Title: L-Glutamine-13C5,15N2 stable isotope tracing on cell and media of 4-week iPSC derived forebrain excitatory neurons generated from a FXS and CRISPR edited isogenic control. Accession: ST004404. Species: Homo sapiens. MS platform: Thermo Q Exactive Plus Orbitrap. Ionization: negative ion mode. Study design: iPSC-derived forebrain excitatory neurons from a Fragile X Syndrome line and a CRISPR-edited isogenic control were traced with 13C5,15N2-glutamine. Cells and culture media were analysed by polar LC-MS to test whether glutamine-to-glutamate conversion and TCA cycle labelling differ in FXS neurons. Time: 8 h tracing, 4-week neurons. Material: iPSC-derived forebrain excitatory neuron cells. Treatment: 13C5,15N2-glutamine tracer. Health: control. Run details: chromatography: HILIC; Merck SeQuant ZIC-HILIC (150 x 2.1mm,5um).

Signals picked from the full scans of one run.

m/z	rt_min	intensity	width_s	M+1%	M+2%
106.040	0.59	9.4e6	9	-	-
91.029	0.59	1.4e6	25	-	-
166.053	1.01	1.1e6	22	-	-
130.086	1.03	2.6e6	102	-	-
106.040	1.23	9.2e6	7	-	-
91.029	1.23	1.4e6	20	-	-
136.051	1.23	6.8e5	74	8	-
166.053	1.32	1.0e6	10	-	-
91.029	1.39	1.4e6	4	-	-
91.029	1.52	7.4e5	7	-	-
91.029	1.64	6.7e5	6	-	-
106.040	1.76	5.6e6	23	-	-
166.053	1.76	1.1e6	94	-	-
114.055	1.78	2.4e6	17	-	-
106.040	1.88	6.4e6	15	-	-
265.148	1.91	8.5e5	9	14	-
165.040	1.93	6.2e5	13	-	-
447.135	1.96	5.1e5	9	23	-
236.096	2.03	5.1e5	7	10	5
353.049	2.05	1.2e6	10	21	4
199.170	2.05	5.8e5	13	13	-
365.118	2.10	8.3e6	7	18	4
287.140	2.10	1.4e6	7	18	6
468.129	2.12	4.5e6	9	20	3
171.138	2.12	5.5e5	13	13	-
699.218	2.15	4.8e5	6	38	-
157.122	2.17	1.6e6	13	10	-
83.024	2.17	1.6e6	6	3	-
130.086	2.19	2.0e6	6	-	-
171.059	2.19	4.8e5	9	-	-
333.092	2.20	2.7e7	9	18	4
192.048	2.22	5.2e7	9	11	5
289.102	2.22	1.1e7	9	17	5
106.040	2.22	5.2e6	7	-	-
667.191	2.22	2.6e6	7	37	12
74.006	2.22	8.8e5	9	-	-
117.033	2.22	7.2e5	9	8	-
689.173	2.22	5.8e5	9	35	11
143.107	2.24	8.2e5	13	11	-
277.018	2.24	5.5e5	8	13	-
106.040	2.31	6.6e6	10	-	-
136.050	2.31	5.6e5	12	-	-
255.114	2.44	8.5e5	7	15	-
129.055	2.46	3.9e7	7	7	1
106.040	2.46	1.0e7	6	-	-
91.029	2.46	1.7e6	25	-	-
115.075	2.46	9.7e5	9	6	-
454.166	2.46	7.9e5	6	23	2
182.045	2.46	4.9e5	7	-	-
526.166	2.46	1.8e6	5	27	4
464.187	2.46	6.3e5	5	25	-
285.092	2.48	8.5e6	6	26	-
571.191	2.48	6.1e6	6	28	8
493.213	2.48	2.2e6	6	26	4
116.906	2.48	6.2e5	14	-	-
112.050	2.48	5.7e5	303	-	-
286.089	2.48	4.9e5	6	38	-
513.155	2.49	1.7e7	20	26	3
135.044	2.53	1.2e6	22	-	-
106.040	2.56	9.7e6	7	-	-
118.903	2.56	5.7e5	14	-	-
94.979	2.58	1.7e6	29	-	-
116.071	2.60	1.3e6	199	-	-
192.066	2.60	9.1e5	29	-	-
89.023	2.60	7.5e5	49	-	-
106.040	2.68	1.0e7	4	-	-
106.040	2.77	8.9e6	7	-	-
115.039	2.85	1.6e6	19	6	-
106.040	2.94	9.0e6	9	-	-
867.214	3.09	9.5e5	16	44	17
101.060	3.11	1.2e6	35	-	-
353.049	3.12	1.7e7	16	21	4
91.029	3.13	1.8e6	35	-	-
176.020	3.13	7.1e5	16	-	-
128.932	3.21	5.5e5	14	-	-
126.935	3.23	7.6e5	16	-	-
121.040	3.25	2.3e6	19	7	-
106.040	3.30	1.1e7	9	-	-
92.024	3.30	1.0e6	91	-	-
136.051	3.30	8.7e5	36	-	-
124.051	3.30	7.7e5	140	-	-
82.040	3.30	7.7e5	173	-	-
285.594	3.30	5.3e5	16	-	-
107.035	3.40	5.5e6	90	-	-
109.040	3.40	3.3e6	149	-	-
83.024	3.40	3.1e6	100	-	-
145.051	3.40	2.2e6	90	-	-
91.029	3.40	2.0e6	20	7	-
183.066	3.40	1.3e6	13	9	-
121.051	3.40	1.2e6	175	-	-
105.045	3.40	1.1e6	90	-	-
82.029	3.40	1.1e6	136	5	-
134.035	3.40	1.0e6	91	8	-
99.019	3.40	6.3e5	147	-	-
86.023	3.40	5.3e5	152	-	-
80.964	3.40	5.1e5	225	-	-
131.035	3.42	1.3e6	90	-	-
106.040	3.52	1.2e7	13	-	-
166.054	3.57	1.1e6	105	-	-
94.979	3.62	1.9e6	61	-	-
248.998	3.64	6.6e5	14	11	4
154.014	3.76	1.2e6	13	8	-
138.055	3.81	5.7e5	14	-	-
106.040	3.83	8.6e6	10	-	-
166.050	3.83	1.9e6	16	10	-
265.050	3.86	1.3e6	35	9	-
134.046	4.12	7.3e5	46	-	-
91.029	4.17	2.0e6	39	-	-
87.007	4.20	1.2e6	17	-	-
136.051	4.20	8.7e5	43	6	-
106.040	4.24	1.2e7	6	-	-
132.056	4.24	3.2e6	52	-	-
120.056	4.24	1.4e6	46	-	-
130.040	4.24	1.2e6	42	8	10
172.062	4.24	5.3e5	23	-	-
91.029	4.29	2.1e6	16	-	-
219.044	4.34	1.3e6	17	-	-
249.055	4.36	7.7e6	16	8	4
259.120	4.36	1.5e6	20	13	-
218.103	4.39	1.8e7	20	10	1
89.023	4.39	8.3e5	95	-	-
437.215	4.39	6.2e5	13	22	-
88.039	4.39	4.8e5	32	-	-
438.135	4.41	6.5e5	22	-	-
326.125	4.48	5.7e6	30	-	-
106.040	4.51	1.1e7	16	-	-
236.093	4.51	2.2e6	19	13	-
327.128	4.51	8.7e5	30	-	-
83.024	4.53	3.0e6	9	4	-
228.127	4.60	3.4e6	24	-	-
114.055	4.60	2.8e6	173	-	-
351.103	4.61	5.4e5	23	18	-
230.138	4.63	7.4e5	24	-	-
307.113	4.67	2.8e7	23	16	4
703.213	4.67	1.7e6	19	34	-
229.135	4.68	5.1e6	24	-	-
678.235	4.68	7.4e5	22	-	-
106.040	4.70	1.2e7	11	-	-
83.024	4.70	2.9e6	10	-	-
148.051	4.70	1.3e6	153	-	-
82.028	4.70	1.1e6	25	-	-
273.125	4.70	8.2e5	24	-	-
644.251	4.72	9.0e5	9	33	7
282.135	4.72	5.1e5	15	20	-
134.046	4.75	7.7e5	13	-	-
206.082	4.75	5.3e5	17	-	-
680.156	4.79	3.7e6	9	29	7
164.071	4.82	3.8e7	14	10	-
94.979	4.82	3.0e6	72	-	-
132.056	4.82	2.9e6	8	-	-
83.024	4.82	2.6e6	8	-	-
91.029	4.82	2.3e6	24	-	-
147.044	4.82	1.6e6	11	13	-
120.056	4.82	1.5e6	7	-	-
134.035	4.82	1.2e6	21	-	-
136.051	4.82	1.0e6	31	-	-
655.178	4.82	1.4e6	14	32	7
89.023	4.84	8.9e5	14	-	-
101.023	4.84	6.7e5	18	-	-
130.086	4.86	1.3e7	16	-	-
267.066	4.86	5.2e6	30	-	-
78.956	4.89	5.1e5	8	-	-
292.141	4.91	9.6e6	21	12	2
202.108	4.91	4.8e6	21	-	-
94.979	4.91	2.8e6	6	-	-
328.062	4.93	8.1e5	14	-	-
328.072	4.93	5.3e5	16	-	-
621.194	4.94	1.0e7	18	27	6
89.023	4.96	8.0e6	4	9	-
78.956	4.96	6.3e5	13	-	-
101.023	4.96	6.2e5	13	-	-
82.011	4.96	6.1e5	17	12	-
328.046	4.96	2.3e8	18	10	2
350.027	4.98	7.9e5	27	-	-
73.012	4.98	7.4e5	16	-	-
657.099	4.99	2.1e7	20	26	5
114.055	5.00	2.7e6	6	-	-
83.024	5.00	2.7e6	14	-	-
124.050	5.00	6.8e5	35	-	-
81.044	5.03	9.9e5	160	-	-
130.040	5.03	9.5e5	11	-	-
136.051	5.03	8.1e5	11	-	-
135.030	5.03	5.4e5	18	-	-
134.046	5.05	2.1e6	33	-	-
390.158	5.06	1.5e6	11	20	-
89.023	5.08	3.8e7	7	4	1
89.023	5.12	3.7e7	6	4	-
187.041	5.12	1.0e6	10	-	-
109.040	5.17	3.0e6	24	-	-
92.024	5.17	1.1e6	9	-	-
130.040	5.17	9.0e5	6	-	-
281.027	5.17	7.5e5	10	10	9
251.071	5.19	2.4e6	14	10	5
150.066	5.24	9.1e5	177	-	-
89.023	5.26	1.6e7	7	-	-
355.136	5.26	7.0e5	8	-	-
219.077	5.26	6.2e5	14	-	-
130.086	5.29	7.3e7	16	7	-
94.979	5.29	3.6e6	26	-	-
114.055	5.29	2.9e6	17	-	-
